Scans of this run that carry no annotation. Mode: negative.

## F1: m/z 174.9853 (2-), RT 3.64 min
{"peaks": [
  {"x": 68.9947, "ab": 64},
  {"x": 112.9847, "ab": 100}
]}

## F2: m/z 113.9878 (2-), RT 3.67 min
{"peaks": [
  {"x": 68.9947, "ab": 100},
  {"x": 69.9981, "ab": 98},
  {"x": 113.9881, "ab": 11}
]}

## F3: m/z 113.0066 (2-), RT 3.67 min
{"peaks": [
  {"x": 68.9947, "ab": 100}
]}

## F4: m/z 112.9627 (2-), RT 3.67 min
{"peaks": [
  {"x": 68.9947, "ab": 100}
]}

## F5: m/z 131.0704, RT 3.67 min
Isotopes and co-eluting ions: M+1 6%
{"peaks": [
  {"x": 68.9947, "ab": 6},
  {"x": 69.0335, "ab": 5},
  {"x": 85.0649, "ab": 89},
  {"x": 131.0706, "ab": 100}
]}

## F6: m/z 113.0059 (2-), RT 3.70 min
{"peaks": [
  {"x": 68.9947, "ab": 100}
]}

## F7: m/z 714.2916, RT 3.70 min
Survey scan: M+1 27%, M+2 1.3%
{"peaks": [
  {"x": 59.0127, "ab": 41},
  {"x": 71.0128, "ab": 30},
  {"x": 73.0284, "ab": 31},
  {"x": 89.0234, "ab": 21},
  {"x": 101.0234, "ab": 50},
  {"x": 161.0450, "ab": 100},
  {"x": 162.0483, "ab": 25},
  {"x": 179.0557, "ab": 38},
  {"x": 221.0666, "ab": 25},
  {"x": 341.1095, "ab": 46},
  {"x": 342.1131, "ab": 31},
  {"x": 383.1203, "ab": 21},
  {"x": 504.1664, "ab": 29},
  {"x": 714.2924, "ab": 33}
]}

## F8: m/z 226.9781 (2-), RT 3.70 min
{"peaks": [
  {"x": 97.9999, "ab": 11},
  {"x": 183.1387, "ab": 100},
  {"x": 209.1182, "ab": 13}
]}

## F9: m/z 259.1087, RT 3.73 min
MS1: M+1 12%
{"peaks": [
  {"x": 84.0081, "ab": 6},
  {"x": 97.0397, "ab": 9},
  {"x": 111.0553, "ab": 3},
  {"x": 114.0551, "ab": 3},
  {"x": 124.0395, "ab": 4},
  {"x": 125.0348, "ab": 33},
  {"x": 151.0505, "ab": 4},
  {"x": 153.0663, "ab": 80},
  {"x": 167.0456, "ab": 3},
  {"x": 259.1089, "ab": 100}
]}

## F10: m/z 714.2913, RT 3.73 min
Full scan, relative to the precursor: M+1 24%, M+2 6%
{"peaks": [
  {"x": 59.0128, "ab": 43},
  {"x": 71.0128, "ab": 32},
  {"x": 73.0284, "ab": 33},
  {"x": 89.0234, "ab": 22},
  {"x": 101.0234, "ab": 51},
  {"x": 161.0450, "ab": 100},
  {"x": 162.0484, "ab": 24},
  {"x": 179.0557, "ab": 38},
  {"x": 221.0666, "ab": 24},
  {"x": 341.1095, "ab": 42},
  {"x": 342.1130, "ab": 27},
  {"x": 503.1629, "ab": 19},
  {"x": 504.1667, "ab": 24},
  {"x": 714.2924, "ab": 30}
]}

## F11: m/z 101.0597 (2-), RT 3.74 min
{"peaks": [
  {"x": 56.9945, "ab": 2},
  {"x": 60.9919, "ab": 1},
  {"x": 64.4152, "ab": 1},
  {"x": 73.0281, "ab": 1},
  {"x": 80.1803, "ab": 1},
  {"x": 83.7876, "ab": 1},
  {"x": 83.8188, "ab": 1},
  {"x": 83.8688, "ab": 1},
  {"x": 83.9179, "ab": 1},
  {"x": 87.8108, "ab": 1},
  {"x": 96.5918, "ab": 1},
  {"x": 101.0599, "ab": 100},
  {"x": 106.7508, "ab": 1}
]}

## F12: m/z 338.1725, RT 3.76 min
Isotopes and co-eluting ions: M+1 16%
{"peaks": [
  {"x": 82.0288, "ab": 4},
  {"x": 114.0551, "ab": 41},
  {"x": 128.0343, "ab": 2},
  {"x": 130.0865, "ab": 29},
  {"x": 163.0874, "ab": 3},
  {"x": 180.1028, "ab": 2},
  {"x": 181.0979, "ab": 3},
  {"x": 197.1296, "ab": 4},
  {"x": 223.1088, "ab": 33},
  {"x": 227.1403, "ab": 1},
  {"x": 294.1830, "ab": 8},
  {"x": 338.1729, "ab": 100}
]}

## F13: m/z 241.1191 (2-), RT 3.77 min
{"peaks": [
  {"x": 70.0288, "ab": 2},
  {"x": 82.0289, "ab": 6},
  {"x": 96.9590, "ab": 2},
  {"x": 112.0393, "ab": 2},
  {"x": 130.0862, "ab": 3},
  {"x": 141.1026, "ab": 3},
  {"x": 197.1295, "ab": 58},
  {"x": 223.1091, "ab": 5},
  {"x": 241.1203, "ab": 100}
]}

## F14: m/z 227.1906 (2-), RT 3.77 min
{"peaks": [
  {"x": 97.9999, "ab": 12},
  {"x": 183.1387, "ab": 100},
  {"x": 209.1181, "ab": 13}
]}

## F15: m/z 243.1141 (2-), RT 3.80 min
{"peaks": [
  {"x": 59.0124, "ab": 1},
  {"x": 79.9566, "ab": 2},
  {"x": 96.9591, "ab": 18},
  {"x": 99.0801, "ab": 1},
  {"x": 114.0552, "ab": 2},
  {"x": 199.1332, "ab": 2},
  {"x": 243.1151, "ab": 100},
  {"x": 345.1370, "ab": 1},
  {"x": 389.2681, "ab": 1},
  {"x": 427.2152, "ab": 1}
]}

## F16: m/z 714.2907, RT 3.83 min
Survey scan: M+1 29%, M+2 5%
{"peaks": [
  {"x": 59.0128, "ab": 45},
  {"x": 71.0128, "ab": 33},
  {"x": 73.0285, "ab": 32},
  {"x": 89.0234, "ab": 20},
  {"x": 101.0234, "ab": 51},
  {"x": 161.0450, "ab": 100},
  {"x": 162.0484, "ab": 26},
  {"x": 179.0557, "ab": 42},
  {"x": 221.0667, "ab": 24},
  {"x": 341.1094, "ab": 46},
  {"x": 342.1129, "ab": 33},
  {"x": 383.1201, "ab": 19},
  {"x": 504.1658, "ab": 31},
  {"x": 714.2917, "ab": 32}
]}

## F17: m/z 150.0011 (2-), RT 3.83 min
{"peaks": [
  {"x": 122.0060, "ab": 1},
  {"x": 150.0012, "ab": 100}
]}

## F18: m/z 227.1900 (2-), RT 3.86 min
{"peaks": [
  {"x": 98.0000, "ab": 12},
  {"x": 183.1388, "ab": 100},
  {"x": 209.1183, "ab": 12}
]}

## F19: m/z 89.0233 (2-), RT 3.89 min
{"peaks": [
  {"x": 59.0126, "ab": 1},
  {"x": 71.0129, "ab": 2},
  {"x": 73.9372, "ab": 1},
  {"x": 76.8519, "ab": 2},
  {"x": 76.8957, "ab": 2},
  {"x": 84.0185, "ab": 2},
  {"x": 84.2343, "ab": 2},
  {"x": 86.3680, "ab": 2},
  {"x": 89.0234, "ab": 100},
  {"x": 92.3721, "ab": 2},
  {"x": 96.2291, "ab": 2},
  {"x": 106.6632, "ab": 2},
  {"x": 109.1386, "ab": 2}
]}

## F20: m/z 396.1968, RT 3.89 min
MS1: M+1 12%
{"peaks": [
  {"x": 82.0285, "ab": 2},
  {"x": 124.0394, "ab": 2},
  {"x": 127.0503, "ab": 3},
  {"x": 130.0864, "ab": 5},
  {"x": 131.0900, "ab": 3},
  {"x": 167.0457, "ab": 4},
  {"x": 168.0494, "ab": 3},
  {"x": 197.1292, "ab": 3},
  {"x": 198.1331, "ab": 3},
  {"x": 227.1405, "ab": 10},
  {"x": 228.1434, "ab": 13},
  {"x": 264.0990, "ab": 2},
  {"x": 265.1032, "ab": 4},
  {"x": 396.1973, "ab": 100}
]}

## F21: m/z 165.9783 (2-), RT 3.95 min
{"peaks": [
  {"x": 57.9746, "ab": 10},
  {"x": 79.9563, "ab": 1},
  {"x": 102.0339, "ab": 2},
  {"x": 134.0062, "ab": 19},
  {"x": 165.9786, "ab": 100}
]}

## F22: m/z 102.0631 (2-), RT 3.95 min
{"peaks": [
  {"x": 54.1289, "ab": 1},
  {"x": 73.7954, "ab": 1},
  {"x": 73.8398, "ab": 2},
  {"x": 77.2775, "ab": 2},
  {"x": 77.3090, "ab": 2},
  {"x": 77.5408, "ab": 1},
  {"x": 77.9458, "ab": 2},
  {"x": 86.3623, "ab": 2},
  {"x": 91.7698, "ab": 1},
  {"x": 96.9979, "ab": 2},
  {"x": 102.0632, "ab": 100},
  {"x": 107.8815, "ab": 2}
]}

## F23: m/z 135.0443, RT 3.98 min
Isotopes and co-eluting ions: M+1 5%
{"peaks": [
  {"x": 80.8898, "ab": 18},
  {"x": 81.1172, "ab": 16},
  {"x": 88.9948, "ab": 16},
  {"x": 91.0539, "ab": 100},
  {"x": 95.0884, "ab": 16},
  {"x": 113.9574, "ab": 14},
  {"x": 135.0438, "ab": 83}
]}

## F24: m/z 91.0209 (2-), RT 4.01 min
{"peaks": [
  {"x": 59.9662, "ab": 11},
  {"x": 74.9898, "ab": 100},
  {"x": 75.9613, "ab": 5},
  {"x": 91.0211, "ab": 18},
  {"x": 93.0004, "ab": 72}
]}

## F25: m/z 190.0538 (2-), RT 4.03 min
{"peaks": [
  {"x": 84.0444, "ab": 11},
  {"x": 98.0602, "ab": 15},
  {"x": 112.0398, "ab": 5},
  {"x": 114.0552, "ab": 19},
  {"x": 142.0503, "ab": 82},
  {"x": 148.0431, "ab": 100},
  {"x": 190.0540, "ab": 75}
]}

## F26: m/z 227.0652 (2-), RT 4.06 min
{"peaks": [
  {"x": 98.0000, "ab": 11},
  {"x": 183.1387, "ab": 100},
  {"x": 209.1183, "ab": 12}
]}

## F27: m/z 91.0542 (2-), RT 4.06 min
{"peaks": [
  {"x": 59.9662, "ab": 10},
  {"x": 74.9897, "ab": 100},
  {"x": 75.9612, "ab": 5},
  {"x": 93.0004, "ab": 66}
]}

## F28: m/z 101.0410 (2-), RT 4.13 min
{"peaks": [
  {"x": 101.0599, "ab": 100}
]}

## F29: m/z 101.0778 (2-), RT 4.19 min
{"peaks": [
  {"x": 76.7584, "ab": 84},
  {"x": 76.8277, "ab": 77},
  {"x": 83.8013, "ab": 77},
  {"x": 83.8842, "ab": 100},
  {"x": 83.9095, "ab": 76},
  {"x": 83.9155, "ab": 78},
  {"x": 86.3685, "ab": 85},
  {"x": 92.0517, "ab": 74},
  {"x": 96.6298, "ab": 93}
]}

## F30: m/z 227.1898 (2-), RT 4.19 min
{"peaks": [
  {"x": 97.9999, "ab": 12},
  {"x": 183.1387, "ab": 100},
  {"x": 209.1181, "ab": 12}
]}

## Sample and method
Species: Homo sapiens
Instrument: Thermo Q Exactive HF hybrid Orbitrap
Material: feces
Time: infancy
Clinical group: peanut allergic
Sample: allergic infant: Allergic infant; chromatography: HILIC; SeQuant ZIC-pHILIC (150 x 2.1 mm,5um)
Title: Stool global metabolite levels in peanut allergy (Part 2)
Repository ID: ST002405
